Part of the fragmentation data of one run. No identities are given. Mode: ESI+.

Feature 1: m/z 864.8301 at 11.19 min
big peaks (> 40 %): m/z 565.5486 / 591.5703
mid-size peaks (10–40 %): m/z 563.5222 / 564.5198 / 577.5253 / 593.5825 / 619.5990 / 847.8304
small peaks (≤ 10 %): m/z 239.2347 / 551.5010 / 563.5554 / 565.4966 / 579.5547 / 590.5243 / 605.5436 / 621.6108 / 782.5611 / 847.7859 / 847.8664

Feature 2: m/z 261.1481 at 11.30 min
big peaks (> 40 %): m/z 98.9766 / 99.9766 / 141.0033 / 158.9989 / 159.0358 / 160.0303 / 201.0617
mid-size peaks (10–40 %): m/z 100.9848 / 159.9739 / 159.9954 / 200.0574 / 201.0048 / 201.0515 / 203.0697 / 242.9740
small peaks (≤ 10 %): m/z 67.0547 / 121.1001 / 124.0267 / 139.9978 / 140.9672 / 156.9857 / 158.9904 / 160.0078 / 226.1904

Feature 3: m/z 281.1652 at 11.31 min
big peaks (> 40 %): m/z 149.0228 / 150.0260 / 151.0280
mid-size peaks (10–40 %): m/z 207.0909 / 281.1648
small peaks (≤ 10 %): m/z 93.0340 / 121.0289 / 122.0308 / 123.0334 / 205.0875 / 206.0894

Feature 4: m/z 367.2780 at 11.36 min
big peaks (> 40 %): m/z 88.1130
mid-size peaks (10–40 %): m/z 89.1162
small peaks (≤ 10 %): m/z 280.0988 / 301.1414 / 322.3091

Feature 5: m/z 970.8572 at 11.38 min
big peaks (> 40 %): m/z 970.8593
mid-size peaks (10–40 %): m/z 671.5755 / 671.6207
small peaks (≤ 10 %): m/z 577.4993 / 577.5333 / 601.5195 / 603.5239 / 603.5520 / 645.5750 / 647.6028 / 649.5878 / 669.5894 / 673.6456 / 697.6053 / 697.6254 / 845.5586 / 935.6996 / 953.8835 / 967.8225

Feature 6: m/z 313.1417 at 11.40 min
big peaks (> 40 %): m/z 91.0556 / 149.0226
mid-size peaks (10–40 %): m/z 205.0842 / 269.0359 / 296.1735 / 313.1443
small peaks (≤ 10 %): m/z 55.0545 / 57.0730 / 65.0385 / 65.0458 / 83.0817 / 84.0831 / 95.0856 / 97.0987 / 104.9934 / 105.0265 / 105.0350 / 121.0302 / 150.0417 / 192.9791 / 231.0638 / 235.9922 / 257.2469 / 281.2453 / 296.2136 / 296.2658

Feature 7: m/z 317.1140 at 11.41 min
big peaks (> 40 %): m/z 317.1142
small peaks (≤ 10 %): m/z 128.9573 / 210.9960 / 233.1431 / 256.9660 / 257.2690 / 282.2611 / 300.2671

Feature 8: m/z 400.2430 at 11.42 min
big peaks (> 40 %): m/z 88.1133 / 400.2442
mid-size peaks (10–40 %): m/z 311.3001 / 381.8950
small peaks (≤ 10 %): m/z 102.1280 / 128.9516 / 238.9454 / 301.1335 / 311.2841 / 318.2076

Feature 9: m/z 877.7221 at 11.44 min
big peaks (> 40 %): m/z 577.5168 / 578.5206 / 604.5319 / 877.7234
mid-size peaks (10–40 %): m/z 603.5358
small peaks (≤ 10 %): m/z 575.5032 / 576.5070 / 579.5306 / 580.5309 / 597.4869 / 606.5515 / 621.4925 / 860.7849 / 875.0110

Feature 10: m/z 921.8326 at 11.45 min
big peaks (> 40 %): m/z 921.8433
mid-size peaks (10–40 %): m/z 623.5768 / 624.5783
small peaks (≤ 10 %): m/z 163.1480 / 367.3330 / 368.3430 / 369.3577 / 370.3520 / 536.4915 / 575.4997 / 576.4911 / 577.5055 / 621.5956 / 622.6058 / 624.4987 / 646.6028 / 647.6200 / 648.5868 / 648.6131 / 648.6347 / 649.5789 / 650.6045 / 836.6423 / 856.6898 / 862.0439 / 904.7922 / 904.8207 / 904.8547

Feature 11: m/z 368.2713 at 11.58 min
big peaks (> 40 %): m/z 88.1127 / 89.1158 / 368.2694
small peaks (≤ 10 %): m/z 90.1192 / 102.0913 / 102.1283 / 166.9878 / 199.9635 / 263.9715 / 266.9817 / 302.1529 / 323.3122 / 333.2741 / 351.2265

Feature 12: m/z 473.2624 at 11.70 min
big peaks (> 40 %): m/z 413.2673 / 473.2645
mid-size peaks (10–40 %): m/z 59.0630
small peaks (≤ 10 %): m/z 88.1126 / 195.0408 / 211.0006 / 227.0006 / 301.1409 / 368.9541 / 378.9035 / 386.3328 / 412.8747 / 413.0933 / 414.2711 / 415.2671 / 415.3275 / 455.2851

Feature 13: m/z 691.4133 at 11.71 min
big peaks (> 40 %): m/z 413.2668
mid-size peaks (10–40 %): m/z 301.1420 / 691.4196
small peaks (≤ 10 %): m/z 369.3531 / 370.3561

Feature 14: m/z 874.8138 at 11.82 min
big peaks (> 40 %): m/z 575.5024 / 577.5148 / 601.5175
mid-size peaks (10–40 %): m/z 603.5331 / 857.7571
small peaks (≤ 10 %): m/z 263.2356 / 576.5049 / 600.5024

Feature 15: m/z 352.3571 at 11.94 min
big peaks (> 40 %): m/z 74.0979 / 352.3587
small peaks (≤ 10 %): m/z 88.1119 / 149.0249 / 205.0901 / 279.0930 / 298.9159 / 335.1990

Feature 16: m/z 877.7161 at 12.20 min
big peaks (> 40 %): m/z 577.5192 / 578.5197 / 604.5386
mid-size peaks (10–40 %): m/z 603.5339
small peaks (≤ 10 %): m/z 575.5042 / 576.5042 / 579.5306 / 580.5363 / 597.4893 / 621.4914 / 860.7829

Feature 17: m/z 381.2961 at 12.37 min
big peaks (> 40 %): m/z 102.1283 / 103.1314
small peaks (≤ 10 %): m/z 60.0832 / 149.0222

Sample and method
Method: reversed-phase LC-MS QTOF positive mode
Run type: pooled QC
Data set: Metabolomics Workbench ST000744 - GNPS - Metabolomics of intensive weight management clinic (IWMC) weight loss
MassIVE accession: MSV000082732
